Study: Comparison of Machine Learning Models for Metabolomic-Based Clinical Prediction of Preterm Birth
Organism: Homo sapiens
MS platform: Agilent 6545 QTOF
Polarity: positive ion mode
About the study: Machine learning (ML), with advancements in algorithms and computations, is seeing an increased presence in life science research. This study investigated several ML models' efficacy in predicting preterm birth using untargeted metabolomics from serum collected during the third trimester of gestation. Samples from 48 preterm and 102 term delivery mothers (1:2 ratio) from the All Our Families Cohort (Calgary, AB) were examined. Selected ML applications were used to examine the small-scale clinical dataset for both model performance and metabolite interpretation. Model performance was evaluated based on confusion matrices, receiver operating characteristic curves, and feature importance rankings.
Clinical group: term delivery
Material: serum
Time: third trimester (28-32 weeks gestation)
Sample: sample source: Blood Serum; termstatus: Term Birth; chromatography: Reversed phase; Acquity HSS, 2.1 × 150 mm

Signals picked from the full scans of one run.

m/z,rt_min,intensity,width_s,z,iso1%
287.124,5.34,8.6e2,3,-,-
223.094,5.34,2.7e3,7,-,-
449.234,5.34,2.0e3,7,1,35
257.135,5.34,1.3e3,4,-,-
186.148,5.34,1.1e3,3,-,-
275.088,5.34,5.8e2,5,-,-
267.156,5.35,3.9e3,4,1,15
231.023,5.35,1.0e3,3,-,-
149.044,5.35,1.1e3,4,-,-
362.221,5.36,1.6e3,10,-,-
265.103,5.36,7.8e2,10,-,-
245.114,5.37,3.3e3,4,1,13
221.114,5.37,3.5e3,5,1,12
293.135,5.37,1.5e3,8,-,-
243.120,5.38,1.3e3,3,-,-
112.084,5.38,9.7e2,9,-,-
249.109,5.38,2.1e3,6,-,-
209.048,5.38,1.8e3,10,-,-
215.065,5.39,4.1e3,4,1,10
447.218,5.39,9.4e2,3,-,-
125.541,5.39,2.3e3,13,-,-
167.038,5.40,8.6e2,8,-,-
240.193,5.40,7.5e2,3,-,-
385.158,5.40,6.0e2,4,-,-
96.022,5.40,5.8e2,9,-,-
277.140,5.40,1.0e3,3,-,-
223.130,5.41,3.9e3,3,1,12
194.087,5.41,3.2e3,12,1,11
197.117,5.41,1.1e3,3,-,-
331.171,5.41,9.4e2,13,-,-
208.064,5.41,6.4e2,10,-,-
219.098,5.42,2.9e3,3,1,12
153.090,5.42,1.6e3,11,-,-
642.232,5.43,8.4e2,3,2,44
630.741,5.43,4.4e3,3,2,58
197.078,5.43,1.7e3,4,-,-
657.696,5.43,8.8e2,5,2,68
646.708,5.43,7.9e2,4,2,65
183.101,5.43,5.8e2,6,-,-
649.714,5.44,1.1e3,4,2,59
524.310,5.44,9.2e2,7,-,-
272.163,5.44,8.7e2,4,-,-
652.722,5.44,7.8e2,4,2,75
438.800,5.44,7.2e2,4,3,58
237.109,5.44,3.4e3,5,1,14
641.731,5.44,1.2e3,4,1,30
127.538,5.44,5.6e2,4,-,-
247.087,5.45,1.2e3,4,-,-
107.070,5.45,6.4e2,3,-,-
101.043,5.45,6.6e2,4,-,-
163.133,5.46,3.9e3,3,1,8
221.078,5.46,1.4e3,6,-,-
493.260,5.46,1.4e3,7,-,-
209.114,5.47,2.7e3,5,-,-
283.114,5.47,1.1e3,5,-,-
355.135,5.47,5.9e2,7,-,-
279.119,5.48,1.6e3,9,-,-
241.203,5.48,1.1e3,4,2,40
295.114,5.48,6.0e2,12,-,-
494.264,5.48,5.7e2,7,-,-
359.007,5.48,9.8e2,3,-,-
123.080,5.49,2.5e3,4,-,-
213.049,5.49,1.3e3,3,-,-
287.145,5.49,6.1e2,5,-,-
235.093,5.50,1.1e3,12,-,-
183.062,5.50,8.6e2,3,-,-
282.205,5.50,1.1e3,5,-,-
155.059,5.50,5.7e2,3,-,-
139.006,5.51,1.9e3,4,-,-
284.056,5.51,8.9e2,3,-,-
283.049,5.51,7.4e2,4,-,-
165.067,5.51,6.8e2,5,-,-
259.119,5.51,6.1e2,2,-,-
400.288,5.51,5.8e2,8,-,-
255.056,5.51,5.7e2,7,-,-
208.085,5.52,2.9e3,3,2,19
171.102,5.52,2.7e3,4,-,-
406.248,5.52,2.1e3,9,1,18
415.162,5.52,1.9e3,3,1,22
225.109,5.52,1.4e3,4,-,-
125.096,5.52,1.3e3,7,-,-
160.057,5.52,7.1e2,4,-,-
335.143,5.52,7.0e2,3,-,-
291.179,5.52,6.6e2,3,-,-
227.126,5.52,1.7e3,6,-,-
268.085,5.52,1.4e3,4,-,-
421.179,5.52,1.1e3,2,-,-
180.033,5.52,1.1e3,4,-,-
491.244,5.52,7.7e2,3,-,-
135.048,5.52,7.5e2,4,-,-
568.336,5.52,6.6e2,6,-,-
345.187,5.52,5.8e2,12,-,-
309.130,5.53,1.4e3,5,-,-
230.099,5.53,9.7e2,2,-,-
191.115,5.53,8.6e2,7,-,-
309.166,5.53,7.4e2,9,-,-
567.333,5.54,2.6e3,7,-,-
215.128,5.54,3.8e3,4,1,11
233.137,5.54,1.7e3,3,1,14
136.046,5.54,6.8e2,4,-,-
